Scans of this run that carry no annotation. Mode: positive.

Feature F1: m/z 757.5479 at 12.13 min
Ion m/z | 115.0708 | 117.0877 | 175.1290 | 184.0680 | 233.1712 | 505.3318 | 563.3761 | 621.4127 | 679.4531 | 755.5810
I | 445 | 1000 | 680 | 448 | 734 | 510 | 435 | 468 | 463 | 460

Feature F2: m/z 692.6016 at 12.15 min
Ion m/z | 255.2288 | 256.2313 | 283.2622 | 297.2781 | 385.2285 | 411.2451 | 445.2381 | 667.4445 | 689.5422 | 692.6005
I | 1000 | 95 | 342 | 135 | 58 | 72 | 58 | 58 | 62 | 132

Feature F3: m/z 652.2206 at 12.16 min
Ion m/z | 147.1200 | 255.2285 | 298.2770 | 337.1028 | 338.1066 | 339.1064 | 369.2365 | 370.2430 | 397.2701 | 649.5301
I | 13 | 11 | 14 | 1000 | 174 | 42 | 109 | 16 | 13 | 13

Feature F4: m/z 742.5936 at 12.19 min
Ion m/z | 203.1741 | 256.2357 | 397.3764 | 412.3659 | 455.3102 | 674.5715 | 739.5869 | 740.5272 | 740.6194 | 742.5862
I | 154 | 114 | 110 | 99 | 163 | 109 | 446 | 162 | 141 | 1000

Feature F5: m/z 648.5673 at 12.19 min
Ion m/z | 109.0971 | 149.1272 | 183.1006 | 201.1544 | 255.2288 | 283.2554 | 337.1020 | 338.1061 | 645.5146 | 646.5061
I | 14 | 14 | 40 | 15 | 154 | 27 | 1000 | 113 | 18 | 20

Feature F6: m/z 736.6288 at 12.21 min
Ion m/z | 177.1053 | 183.2051 | 184.0704 | 255.2302 | 256.2306 | 283.2616 | 327.1997 | 453.2941 | 455.3095 | 736.6199
I | 40 | 37 | 94 | 1000 | 155 | 61 | 47 | 57 | 72 | 93

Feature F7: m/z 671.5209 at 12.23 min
Ion m/z | 281.2425 | 309.2761 | 366.1363 | 385.2308 | 387.2497 | 388.2507 | 555.4301 | 556.4352 | 669.4991 | 671.5175
I | 49 | 57 | 48 | 85 | 1000 | 195 | 50 | 53 | 114 | 687

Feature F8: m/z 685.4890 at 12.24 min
Ion m/z | 157.1231 | 175.1312 | 438.2949 | 617.5046 | 618.5313 | 619.5146 | 621.4084 | 664.6187 | 682.5572 | 683.5446
I | 142 | 246 | 146 | 1000 | 182 | 178 | 120 | 127 | 136 | 445

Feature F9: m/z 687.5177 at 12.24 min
Ion m/z | 283.2618 | 297.2759 | 389.2459 | 403.2448 | 429.3024 | 447.2945 | 617.5082 | 618.5069 | 685.5182 | 687.5146
I | 427 | 162 | 161 | 1000 | 316 | 304 | 307 | 189 | 258 | 639

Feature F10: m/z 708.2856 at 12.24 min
Ion m/z | 119.0797 | 191.1060 | 217.1632 | 361.2333 | 365.1351 | 366.1367 | 367.1427 | 639.5037 | 640.4952 | 705.5938
I | 31 | 38 | 31 | 75 | 1000 | 316 | 68 | 55 | 62 | 49

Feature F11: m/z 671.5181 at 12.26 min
Ion m/z | 301.1750 | 307.2614 | 309.2746 | 387.2494 | 388.2504 | 389.2485 | 555.4445 | 667.7845 | 668.1191 | 671.5223
I | 114 | 53 | 157 | 1000 | 208 | 80 | 77 | 84 | 75 | 781

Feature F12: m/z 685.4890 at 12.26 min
Ion m/z | 117.0878 | 157.1181 | 175.1338 | 233.1706 | 505.3295 | 583.8968 | 617.5068 | 618.5156 | 682.5439 | 683.5228
I | 369 | 359 | 226 | 362 | 310 | 195 | 1000 | 267 | 219 | 273

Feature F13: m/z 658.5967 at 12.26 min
Ion m/z | 283.2561 | 309.2769 | 310.2784 | 311.2908 | 312.2884 | 329.2031 | 343.2208 | 345.2366 | 655.5276 | 656.5242
I | 78 | 1000 | 254 | 316 | 81 | 55 | 80 | 131 | 65 | 66

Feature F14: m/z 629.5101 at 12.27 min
Ion m/z | 133.0958 | 283.2605 | 309.2780 | 317.1617 | 319.1828 | 343.2365 | 345.2390 | 346.2418 | 627.4807 | 629.5030
I | 89 | 1000 | 125 | 94 | 124 | 112 | 891 | 185 | 82 | 711

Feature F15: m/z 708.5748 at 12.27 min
Ion m/z | 151.1099 | 209.1104 | 279.1589 | 361.2404 | 365.1338 | 366.1379 | 427.2817 | 639.4916 | 643.5292 | 708.5759
I | 30 | 35 | 40 | 59 | 1000 | 120 | 32 | 67 | 37 | 54

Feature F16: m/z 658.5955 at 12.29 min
Ion m/z | 195.1207 | 283.2596 | 309.2752 | 310.2813 | 311.2914 | 343.2191 | 344.2327 | 345.2379 | 373.2348 | 655.5317
I | 55 | 89 | 1000 | 201 | 199 | 63 | 54 | 199 | 71 | 152

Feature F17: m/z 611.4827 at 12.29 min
Ion m/z | 239.1340 | 309.2757 | 310.2800 | 311.2923 | 327.2262 | 355.0699 | 551.4471 | 552.4501 | 577.5205 | 609.4944
I | 34 | 1000 | 94 | 43 | 58 | 39 | 100 | 34 | 38 | 163

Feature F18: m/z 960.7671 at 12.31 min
Ion m/z | 226.9517 | 276.2053 | 298.1394 | 309.2760 | 310.2730 | 337.0949 | 365.1475 | 509.3931 | 958.7038 | 960.7771
I | 71 | 49 | 49 | 1000 | 116 | 51 | 50 | 50 | 62 | 180

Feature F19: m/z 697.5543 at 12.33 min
Ion m/z | 255.2313 | 256.2299 | 337.0996 | 343.2196 | 387.2495 | 411.2499 | 441.2986 | 695.5143 | 695.5813 | 697.5558
I | 39 | 37 | 48 | 33 | 45 | 32 | 32 | 71 | 288 | 1000

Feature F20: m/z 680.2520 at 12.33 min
Ion m/z | 117.0877 | 175.1290 | 283.2530 | 284.2613 | 337.1014 | 338.1068 | 365.1337 | 366.1368 | 367.1384 | 621.4190
I | 25 | 18 | 17 | 17 | 380 | 76 | 1000 | 199 | 24 | 16

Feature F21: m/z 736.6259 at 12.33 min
Ion m/z | 255.2280 | 256.2333 | 283.2599 | 297.2754 | 453.2928 | 667.5175 | 733.6039 | 734.5784 | 734.6102 | 736.6184
I | 1000 | 182 | 177 | 68 | 121 | 61 | 82 | 87 | 90 | 116

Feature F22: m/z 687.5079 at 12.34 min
Ion m/z | 175.1281 | 389.2458 | 403.2414 | 409.2592 | 505.3303 | 563.3720 | 617.5089 | 618.5167 | 679.4627 | 687.5142
I | 200 | 347 | 274 | 222 | 313 | 209 | 1000 | 474 | 343 | 525

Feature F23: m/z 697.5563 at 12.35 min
Ion m/z | 255.2266 | 383.2126 | 387.2466 | 411.2556 | 413.2584 | 413.3087 | 560.4968 | 694.6064 | 695.5706 | 697.5555
I | 55 | 50 | 59 | 46 | 39 | 40 | 30 | 46 | 287 | 1000

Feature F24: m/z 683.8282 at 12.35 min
Ion m/z | 117.0865 | 175.1286 | 233.1718 | 365.1339 | 366.1373 | 389.2510 | 447.2968 | 617.5112 | 618.5164 | 679.4568
I | 197 | 193 | 247 | 538 | 442 | 242 | 211 | 1000 | 189 | 204

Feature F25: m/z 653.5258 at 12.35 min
Ion m/z | 309.2793 | 337.1023 | 338.1053 | 339.1113 | 343.2226 | 367.2241 | 369.2388 | 371.2509 | 651.5498 | 653.5254
I | 17 | 1000 | 182 | 25 | 15 | 25 | 49 | 25 | 58 | 220

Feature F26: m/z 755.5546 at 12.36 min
Ion m/z | 117.0871 | 157.1189 | 175.1283 | 233.1691 | 262.2486 | 263.2507 | 445.2278 | 574.5580 | 617.5077 | 753.5965
I | 300 | 217 | 445 | 302 | 185 | 182 | 198 | 336 | 1000 | 386

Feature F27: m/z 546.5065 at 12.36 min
Ion m/z | 135.1100 | 161.0923 | 179.1738 | 227.2019 | 229.2060 | 283.2611 | 284.2621 | 284.2966 | 337.0950 | 543.5797
I | 80 | 45 | 47 | 60 | 47 | 1000 | 214 | 47 | 70 | 48

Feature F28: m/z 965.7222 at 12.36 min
Ion m/z | 216.9155 | 293.1771 | 309.2788 | 310.2798 | 311.2979 | 961.7868 | 962.7216 | 962.7723 | 963.7000 | 965.7150
I | 85 | 90 | 659 | 202 | 212 | 127 | 91 | 141 | 132 | 1000

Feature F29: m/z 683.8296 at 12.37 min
Ion m/z | 175.1291 | 233.1729 | 338.1086 | 365.1349 | 366.1356 | 447.2919 | 505.3333 | 617.5081 | 618.5077 | 621.4141
I | 395 | 440 | 527 | 636 | 675 | 322 | 322 | 1000 | 393 | 333

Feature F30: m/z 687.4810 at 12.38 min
Ion m/z | 186.1217 | 283.2606 | 331.2102 | 389.2505 | 409.2673 | 447.2888 | 563.3681 | 617.5084 | 618.5172 | 619.5167
I | 230 | 196 | 193 | 278 | 237 | 319 | 189 | 1000 | 334 | 239

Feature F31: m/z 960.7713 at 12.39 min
Ion m/z | 123.0384 | 226.9478 | 274.1906 | 309.2780 | 310.2763 | 338.1327 | 365.1339 | 443.3432 | 957.6870 | 960.7745
I | 101 | 191 | 110 | 1000 | 115 | 76 | 63 | 64 | 78 | 183

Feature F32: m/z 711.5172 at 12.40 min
Ion m/z | 327.2281 | 365.1324 | 366.1414 | 367.1376 | 401.2278 | 643.5276 | 644.5297 | 645.5291 | 708.5876 | 709.5426
I | 142 | 535 | 273 | 117 | 245 | 1000 | 463 | 115 | 144 | 179

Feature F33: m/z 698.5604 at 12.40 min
Ion m/z | 253.0680 | 307.2664 | 309.2811 | 387.2532 | 413.3079 | 561.5016 | 635.5070 | 695.5786 | 696.5790 | 698.5661
I | 180 | 161 | 111 | 104 | 124 | 134 | 110 | 411 | 289 | 1000

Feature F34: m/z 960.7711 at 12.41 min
Ion m/z | 105.0641 | 226.9361 | 309.2775 | 310.2734 | 311.2898 | 333.2883 | 337.1023 | 615.5043 | 956.7316 | 957.7069
I | 76 | 109 | 1000 | 104 | 132 | 101 | 158 | 79 | 79 | 80

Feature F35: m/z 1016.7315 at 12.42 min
Ion m/z | 99.0767 | 115.0724 | 175.1316 | 215.1429 | 233.1723 | 273.1809 | 302.2062 | 1013.7548 | 1014.2575 | 1016.7247
I | 205 | 217 | 321 | 206 | 252 | 220 | 280 | 506 | 351 | 1000

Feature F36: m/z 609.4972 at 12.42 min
Ion m/z | 267.1509 | 283.2689 | 299.1614 | 309.2804 | 311.1949 | 311.2924 | 325.2113 | 327.2240 | 607.4833 | 609.5035
I | 119 | 81 | 165 | 136 | 100 | 119 | 132 | 194 | 80 | 1000

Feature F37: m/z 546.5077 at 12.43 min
Ion m/z | 93.0762 | 102.0588 | 119.0785 | 147.1117 | 163.1112 | 175.1078 | 283.2603 | 284.1974 | 284.2654 | 337.1048
I | 65 | 59 | 61 | 72 | 73 | 61 | 1000 | 59 | 190 | 365

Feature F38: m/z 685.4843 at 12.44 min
Ion m/z | 99.0763 | 117.0865 | 175.1275 | 233.1717 | 447.2943 | 505.3322 | 563.3774 | 617.5124 | 621.4168 | 679.4619
I | 526 | 730 | 682 | 905 | 823 | 729 | 708 | 1000 | 685 | 744

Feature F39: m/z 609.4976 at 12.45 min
Ion m/z | 283.3209 | 284.2645 | 299.1643 | 309.2810 | 311.2917 | 325.2093 | 327.2231 | 607.4749 | 607.5110 | 609.5048
I | 97 | 92 | 102 | 143 | 101 | 312 | 134 | 135 | 126 | 1000

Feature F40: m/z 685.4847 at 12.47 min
Ion m/z | 117.0868 | 175.1305 | 233.1715 | 389.2501 | 447.2953 | 505.3324 | 563.3748 | 617.5090 | 621.4191 | 679.4587
I | 1000 | 654 | 917 | 698 | 846 | 612 | 611 | 653 | 574 | 562

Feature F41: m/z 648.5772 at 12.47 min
Ion m/z | 255.2297 | 256.2335 | 257.2322 | 283.2635 | 297.2722 | 307.1866 | 337.1032 | 338.1075 | 367.2336 | 449.3405
I | 473 | 69 | 15 | 81 | 22 | 29 | 1000 | 114 | 22 | 16

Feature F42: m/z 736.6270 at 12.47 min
Ion m/z | 184.0698 | 191.1395 | 255.2306 | 256.2306 | 283.2594 | 297.2767 | 453.3012 | 454.3091 | 734.6179 | 736.6254
I | 186 | 73 | 1000 | 175 | 136 | 150 | 139 | 73 | 97 | 83

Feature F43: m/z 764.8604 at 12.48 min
Ion m/z | 117.0845 | 175.1285 | 233.1708 | 389.2523 | 447.2897 | 467.3027 | 467.8130 | 525.8568 | 762.5862 | 764.8619
I | 364 | 680 | 1000 | 459 | 579 | 339 | 329 | 343 | 345 | 960

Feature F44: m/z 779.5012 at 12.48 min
Ion m/z | 99.0778 | 133.0813 | 175.1331 | 184.0711 | 233.1697 | 255.2280 | 311.2913 | 643.5253 | 644.5211 | 777.6088
I | 223 | 184 | 223 | 770 | 166 | 411 | 179 | 1000 | 334 | 415

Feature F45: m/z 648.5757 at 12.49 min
Ion m/z | 255.2291 | 256.2315 | 283.2612 | 297.2739 | 307.1884 | 309.2797 | 319.1853 | 337.1029 | 338.1039 | 646.5133
I | 504 | 110 | 80 | 36 | 21 | 21 | 36 | 1000 | 110 | 20

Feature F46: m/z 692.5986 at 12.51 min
Ion m/z | 173.1271 | 255.2289 | 256.2314 | 283.2589 | 297.2757 | 383.2195 | 411.2513 | 595.4567 | 690.5455 | 690.5956
I | 61 | 1000 | 468 | 215 | 242 | 62 | 86 | 88 | 84 | 81

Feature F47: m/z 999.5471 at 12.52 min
Ion m/z | 337.1029 | 338.1054 | 339.1141 | 394.2863 | 685.4284 | 686.4363 | 687.4443 | 995.7214 | 997.7051 | 997.7747
I | 1000 | 242 | 46 | 21 | 147 | 65 | 33 | 29 | 43 | 23

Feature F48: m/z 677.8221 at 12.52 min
Ion m/z | 233.1683 | 337.1025 | 338.1031 | 365.1335 | 366.1345 | 551.3185 | 607.3873 | 608.3926 | 663.4528 | 664.4540
I | 39 | 438 | 87 | 1000 | 202 | 28 | 227 | 42 | 409 | 118

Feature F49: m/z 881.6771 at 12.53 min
Ion m/z | 149.1263 | 311.2919 | 312.2938 | 333.1976 | 441.1758 | 583.4154 | 644.5172 | 878.6655 | 879.6720 | 881.6818
I | 152 | 1000 | 312 | 123 | 118 | 119 | 143 | 198 | 396 | 490

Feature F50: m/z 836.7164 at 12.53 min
Ion m/z | 117.0860 | 175.1248 | 233.1793 | 291.2223 | 293.2008 | 311.2860 | 496.3148 | 834.6146 | 834.6989 | 836.7074
I | 710 | 326 | 394 | 364 | 265 | 316 | 280 | 341 | 451 | 1000

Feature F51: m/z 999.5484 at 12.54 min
Ion m/z | 337.1024 | 338.1034 | 339.1073 | 685.4358 | 686.4498 | 687.4460
I | 1000 | 150 | 21 | 110 | 43 | 11

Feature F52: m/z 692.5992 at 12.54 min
Ion m/z | 135.1140 | 159.1083 | 255.2291 | 256.2348 | 283.2599 | 297.2753 | 437.2949 | 689.5544 | 690.5732 | 692.5947
I | 75 | 69 | 1000 | 332 | 178 | 170 | 106 | 76 | 110 | 61

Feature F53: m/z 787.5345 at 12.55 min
Ion m/z | 124.0819 | 125.0884 | 144.0774 | 184.0717 | 307.2552 | 445.2324 | 764.8529 | 783.5762 | 784.2189 | 785.6135
I | 1000 | 72 | 59 | 411 | 84 | 81 | 57 | 65 | 80 | 190

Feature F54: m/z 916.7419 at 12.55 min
Ion m/z | 133.0814 | 175.1086 | 226.9511 | 309.2774 | 310.2802 | 335.2918 | 353.2951 | 913.6764 | 914.6718 | 916.7503
I | 64 | 53 | 253 | 1000 | 146 | 88 | 53 | 94 | 67 | 275

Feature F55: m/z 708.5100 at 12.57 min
Ion m/z | 365.1337 | 366.1384 | 495.2624 | 551.3276 | 552.3265 | 607.3890 | 608.3922 | 643.5272 | 663.4483 | 664.4579
I | 1000 | 311 | 406 | 532 | 228 | 566 | 357 | 319 | 512 | 202

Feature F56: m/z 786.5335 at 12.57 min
Ion m/z | 122.0916 | 123.0890 | 124.0834 | 125.0883 | 184.0708 | 307.2597 | 445.2373 | 783.5844 | 783.8763 | 784.5415
I | 32 | 36 | 1000 | 103 | 235 | 54 | 52 | 59 | 59 | 91

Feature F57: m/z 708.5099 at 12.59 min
Ion m/z | 365.1323 | 366.1394 | 495.2646 | 551.3240 | 607.3871 | 608.3926 | 643.5272 | 663.4510 | 664.4562 | 705.5602
I | 1000 | 177 | 323 | 451 | 542 | 206 | 223 | 521 | 115 | 134

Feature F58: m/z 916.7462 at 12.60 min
Ion m/z | 147.1145 | 158.9615 | 226.9491 | 294.9315 | 309.2770 | 310.2834 | 913.6460 | 913.6967 | 914.6968 | 916.7404
I | 44 | 45 | 197 | 49 | 1000 | 244 | 46 | 49 | 76 | 104

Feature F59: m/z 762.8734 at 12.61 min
Ion m/z | 100.1081 | 157.1181 | 175.1296 | 184.0698 | 233.1723 | 447.2959 | 621.4146 | 679.4600 | 692.6093 | 760.5792
I | 305 | 379 | 670 | 1000 | 472 | 284 | 299 | 345 | 287 | 519

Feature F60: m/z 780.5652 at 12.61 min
Ion m/z | 118.1157 | 175.1311 | 184.0680 | 247.8245 | 291.2077 | 409.2629 | 563.3857 | 643.5254 | 644.5344 | 778.6383
I | 151 | 138 | 180 | 145 | 135 | 127 | 142 | 1000 | 193 | 167

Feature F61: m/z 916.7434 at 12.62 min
Ion m/z | 226.9466 | 249.1915 | 309.2765 | 310.2809 | 353.3015 | 861.5972 | 913.7015 | 913.7535 | 914.6885 | 916.7411
I | 280 | 47 | 1000 | 276 | 46 | 51 | 70 | 69 | 71 | 221

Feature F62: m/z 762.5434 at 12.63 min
Ion m/z | 99.0750 | 117.0892 | 175.1296 | 184.0703 | 233.1712 | 447.2877 | 563.3751 | 679.4621 | 737.4996 | 760.5979
I | 288 | 460 | 868 | 1000 | 249 | 263 | 372 | 342 | 272 | 310

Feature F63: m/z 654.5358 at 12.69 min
Ion m/z | 307.2005 | 317.1713 | 337.1035 | 338.1066 | 339.1096 | 371.2546 | 395.2953 | 651.5762 | 652.5517 | 654.5340
I | 38 | 54 | 1000 | 382 | 51 | 35 | 37 | 52 | 83 | 163

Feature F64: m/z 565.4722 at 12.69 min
Ion m/z | 262.2499 | 264.2688 | 265.2760 | 282.2766 | 295.2024 | 309.3219 | 310.3093 | 563.4595 | 563.4937 | 565.4799
I | 169 | 120 | 71 | 131 | 179 | 70 | 83 | 86 | 100 | 1000

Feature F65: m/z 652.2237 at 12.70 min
Ion m/z | 255.2298 | 256.2327 | 307.2020 | 337.1027 | 338.1071 | 339.1085 | 369.2406 | 591.4797
I | 42 | 17 | 15 | 1000 | 192 | 31 | 13 | 11

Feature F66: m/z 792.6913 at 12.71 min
Ion m/z | 127.1426 | 149.0922 | 151.1105 | 175.1468 | 184.0711 | 283.2665 | 311.2947 | 312.2971 | 357.3260 | 792.6937
I | 75 | 82 | 128 | 109 | 292 | 122 | 1000 | 189 | 96 | 240

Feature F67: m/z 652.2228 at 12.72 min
Ion m/z | 183.0992 | 255.2311 | 256.2336 | 295.1894 | 337.1031 | 338.1060 | 339.1076 | 591.4749 | 649.4916 | 649.5786
I | 15 | 57 | 16 | 25 | 1000 | 184 | 26 | 14 | 13 | 13

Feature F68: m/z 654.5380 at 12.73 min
Ion m/z | 195.1034 | 295.1923 | 309.2779 | 317.1700 | 337.1027 | 338.1072 | 339.1071 | 651.5496 | 652.5602 | 654.5376
I | 39 | 43 | 47 | 98 | 1000 | 430 | 100 | 79 | 66 | 177

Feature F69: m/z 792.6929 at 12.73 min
Ion m/z | 177.1178 | 197.1284 | 201.1613 | 205.1962 | 269.2492 | 311.2938 | 312.2942 | 735.5266 | 790.6321 | 792.6904
I | 81 | 81 | 117 | 89 | 124 | 1000 | 151 | 80 | 87 | 142

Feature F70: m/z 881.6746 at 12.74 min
Ion m/z | 311.2960 | 312.2947 | 315.2833 | 497.3673 | 795.5538 | 877.6855 | 878.6783 | 879.6741 | 879.7484 | 881.6854
I | 660 | 160 | 163 | 163 | 131 | 211 | 477 | 559 | 167 | 1000

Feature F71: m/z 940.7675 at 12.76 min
Ion m/z | 133.0779 | 283.2619 | 284.2611 | 365.1259 | 409.2463 | 595.4644 | 829.6275 | 937.7064 | 938.7100 | 940.7762
I | 73 | 1000 | 74 | 60 | 63 | 71 | 64 | 151 | 86 | 220

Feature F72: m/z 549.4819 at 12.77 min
Ion m/z | 150.1308 | 164.9151 | 180.1013 | 207.1266 | 227.1724 | 283.2592 | 337.1028 | 413.2716 | 547.3397 | 549.4800
I | 59 | 57 | 77 | 66 | 57 | 111 | 139 | 67 | 82 | 1000

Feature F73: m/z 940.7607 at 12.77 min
Ion m/z | 163.1137 | 283.2613 | 284.2614 | 337.1143 | 365.1323 | 595.4750 | 806.6050 | 937.7241 | 938.6921 | 940.7615
I | 103 | 1000 | 174 | 111 | 109 | 200 | 125 | 195 | 126 | 529

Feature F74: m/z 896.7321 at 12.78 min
Ion m/z | 157.1137 | 283.1770 | 283.2600 | 395.3773 | 493.3459 | 893.6517 | 893.6996 | 893.7823 | 894.6867 | 896.7382
I | 194 | 108 | 312 | 122 | 111 | 179 | 173 | 105 | 168 | 1000

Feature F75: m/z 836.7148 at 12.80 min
Ion m/z | 117.0870 | 175.1246 | 216.9178 | 233.1700 | 311.2917 | 312.2936 | 389.2528 | 447.2841 | 833.6539 | 834.6525
I | 78 | 82 | 84 | 87 | 1000 | 98 | 101 | 77 | 115 | 80

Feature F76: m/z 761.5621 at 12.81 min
Ion m/z | 117.0861 | 157.0987 | 157.1174 | 173.1164 | 175.1279 | 184.0691 | 233.1745 | 291.2155 | 445.2316 | 692.6129
I | 248 | 153 | 175 | 177 | 215 | 1000 | 212 | 179 | 427 | 181

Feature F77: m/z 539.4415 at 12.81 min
Ion m/z | 117.1039 | 177.1236 | 187.1153 | 195.1105 | 226.9490 | 227.1373 | 227.7370 | 241.2133 | 338.1069 | 539.4390
I | 76 | 65 | 60 | 58 | 50 | 1000 | 60 | 48 | 81 | 415

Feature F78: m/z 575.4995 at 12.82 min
Ion m/z | 105.0646 | 119.0759 | 234.0825 | 261.1054 | 263.1720 | 337.1031 | 339.1028 | 365.1311 | 531.3592 | 575.4993
I | 62 | 106 | 61 | 249 | 62 | 278 | 69 | 221 | 60 | 1000

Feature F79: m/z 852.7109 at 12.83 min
Ion m/z | 117.0897 | 175.1297 | 283.2590 | 284.2650 | 337.1065 | 539.4450 | 563.3627 | 849.6868 | 850.6534 | 852.7100
I | 209 | 164 | 1000 | 233 | 840 | 566 | 172 | 405 | 188 | 743

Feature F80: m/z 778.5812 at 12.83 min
Ion m/z | 99.0768 | 175.1297 | 184.0717 | 233.1683 | 389.2509 | 563.3737 | 643.5231 | 644.5236 | 645.5273 | 775.5841
I | 197 | 407 | 241 | 440 | 225 | 200 | 1000 | 386 | 224 | 312

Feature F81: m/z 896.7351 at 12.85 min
Ion m/z | 175.1264 | 218.1759 | 283.2582 | 284.2598 | 302.2085 | 583.4564 | 893.6602 | 893.7067 | 894.6289 | 896.7368
I | 94 | 89 | 385 | 103 | 159 | 118 | 166 | 204 | 92 | 1000

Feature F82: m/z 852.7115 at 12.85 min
Ion m/z | 175.1288 | 283.2596 | 284.2651 | 337.1024 | 338.1155 | 539.4424 | 567.4475 | 849.6746 | 850.6869 | 852.7117
I | 176 | 1000 | 146 | 624 | 135 | 565 | 200 | 210 | 155 | 473

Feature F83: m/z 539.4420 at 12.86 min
Ion m/z | 90.9700 | 123.0766 | 185.1338 | 227.1399 | 228.1385 | 245.1566 | 282.2701 | 335.2858 | 337.1003 | 539.4419
I | 23 | 26 | 25 | 1000 | 188 | 37 | 25 | 30 | 53 | 465

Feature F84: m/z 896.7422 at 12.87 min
Ion m/z | 283.2585 | 284.2638 | 511.4056 | 679.5248 | 753.5739 | 838.6254 | 893.6474 | 893.7043 | 894.6974 | 896.7449
I | 1000 | 275 | 51 | 68 | 66 | 57 | 59 | 84 | 81 | 461

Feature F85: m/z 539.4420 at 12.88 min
Ion m/z | 99.0751 | 145.1010 | 227.0982 | 227.1380 | 227.1851 | 228.1412 | 264.2632 | 283.2958 | 365.1363 | 539.4391
I | 29 | 26 | 28 | 1000 | 26 | 123 | 25 | 35 | 34 | 458

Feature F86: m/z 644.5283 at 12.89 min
Ion m/z | 135.1136 | 233.1162 | 255.2276 | 283.2596 | 284.2624 | 297.2776 | 395.3598 | 641.5187 | 642.6329 | 644.5229
I | 297 | 203 | 744 | 987 | 484 | 477 | 218 | 304 | 875 | 1000

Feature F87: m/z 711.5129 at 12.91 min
Ion m/z | 365.1321 | 366.1399 | 397.2678 | 401.2275 | 426.3044 | 471.3716 | 643.5251 | 644.5284 | 645.5344 | 709.5938
I | 149 | 148 | 43 | 156 | 44 | 45 | 1000 | 292 | 130 | 91

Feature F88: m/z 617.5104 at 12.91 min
Ion m/z | 119.0822 | 147.1124 | 275.1602 | 303.1915 | 309.2744 | 310.2793 | 311.2904 | 329.2457 | 615.4946 | 617.5049
I | 119 | 137 | 258 | 463 | 606 | 194 | 445 | 406 | 380 | 1000

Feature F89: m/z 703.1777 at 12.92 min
Ion m/z | 117.0893 | 175.1300 | 186.1222 | 233.1736 | 307.2571 | 311.2962 | 365.1342 | 389.2459 | 447.2905 | 701.5319
I | 222 | 270 | 169 | 280 | 282 | 202 | 1000 | 188 | 265 | 261

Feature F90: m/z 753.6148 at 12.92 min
Ion m/z | 184.0700 | 243.1717 | 311.2902 | 411.2844 | 469.3007 | 617.5034 | 618.5084 | 750.6178 | 751.6117 | 753.6190
I | 157 | 75 | 173 | 73 | 103 | 324 | 111 | 87 | 157 | 1000

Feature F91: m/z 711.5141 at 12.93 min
Ion m/z | 151.1073 | 365.1312 | 366.1396 | 403.2473 | 425.3019 | 643.5256 | 644.5297 | 645.5303 | 708.5656 | 709.5933
I | 51 | 154 | 143 | 74 | 58 | 1000 | 381 | 107 | 58 | 162

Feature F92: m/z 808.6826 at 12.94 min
Ion m/z | 133.0824 | 184.0657 | 281.2499 | 283.2610 | 284.2549 | 327.2921 | 552.4418 | 643.5190 | 805.6291 | 808.6816
I | 83 | 69 | 79 | 1000 | 97 | 94 | 71 | 86 | 128 | 310

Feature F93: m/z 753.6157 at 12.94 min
Ion m/z | 269.2471 | 279.2441 | 469.2897 | 617.5066 | 618.5194 | 749.5791 | 751.5579 | 751.5979 | 751.6483 | 753.6197
I | 135 | 144 | 244 | 261 | 202 | 141 | 185 | 158 | 135 | 1000

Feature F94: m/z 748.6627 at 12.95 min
Ion m/z | 111.0787 | 145.1046 | 167.1026 | 209.1162 | 269.2463 | 309.2700 | 311.2922 | 312.2971 | 469.2881 | 746.5703
I | 79 | 79 | 79 | 83 | 168 | 87 | 1000 | 175 | 85 | 121

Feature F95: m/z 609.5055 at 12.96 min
Ion m/z | 151.1401 | 236.2375 | 255.2258 | 265.2477 | 267.1555 | 313.2678 | 339.2863 | 578.5293 | 607.5206 | 609.5046
I | 28 | 76 | 121 | 52 | 26 | 128 | 203 | 30 | 162 | 1000

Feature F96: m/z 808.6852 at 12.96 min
Ion m/z | 97.0966 | 117.0714 | 125.0876 | 184.0725 | 283.2616 | 284.2652 | 291.2119 | 806.6040 | 806.6386 | 808.6898
I | 66 | 62 | 66 | 94 | 1000 | 209 | 85 | 79 | 78 | 245

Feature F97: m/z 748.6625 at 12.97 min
Ion m/z | 183.1076 | 184.0689 | 186.0727 | 269.2442 | 309.2759 | 311.2914 | 312.2917 | 465.3839 | 745.5676 | 745.6163
I | 95 | 135 | 106 | 151 | 87 | 1000 | 175 | 83 | 85 | 119

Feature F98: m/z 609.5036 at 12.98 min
Ion m/z | 129.0930 | 191.1761 | 247.2370 | 308.2840 | 313.2710 | 339.2886 | 577.5185 | 607.4535 | 607.5247 | 609.5034
I | 26 | 27 | 27 | 29 | 164 | 85 | 58 | 77 | 84 | 1000

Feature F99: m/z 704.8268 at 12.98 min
Ion m/z | 117.0867 | 175.1299 | 291.2118 | 311.2939 | 312.2925 | 365.1312 | 366.1347 | 438.2898 | 505.3363 | 679.4582
I | 235 | 296 | 154 | 153 | 151 | 1000 | 146 | 156 | 129 | 148

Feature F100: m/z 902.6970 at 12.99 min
Ion m/z | 285.2716 | 365.2696 | 377.2374 | 401.3008 | 574.8795 | 899.6561 | 899.6813 | 899.9313 | 900.7050 | 902.6965
I | 222 | 154 | 182 | 134 | 195 | 140 | 198 | 137 | 157 | 1000

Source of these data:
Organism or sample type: Homo sapiens
MS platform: maXis
Study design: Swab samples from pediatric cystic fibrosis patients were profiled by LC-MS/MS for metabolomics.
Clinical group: pediatric cystic fibrosis
Method: maXis LC-MS/MS
Study: Pediatric CF samples
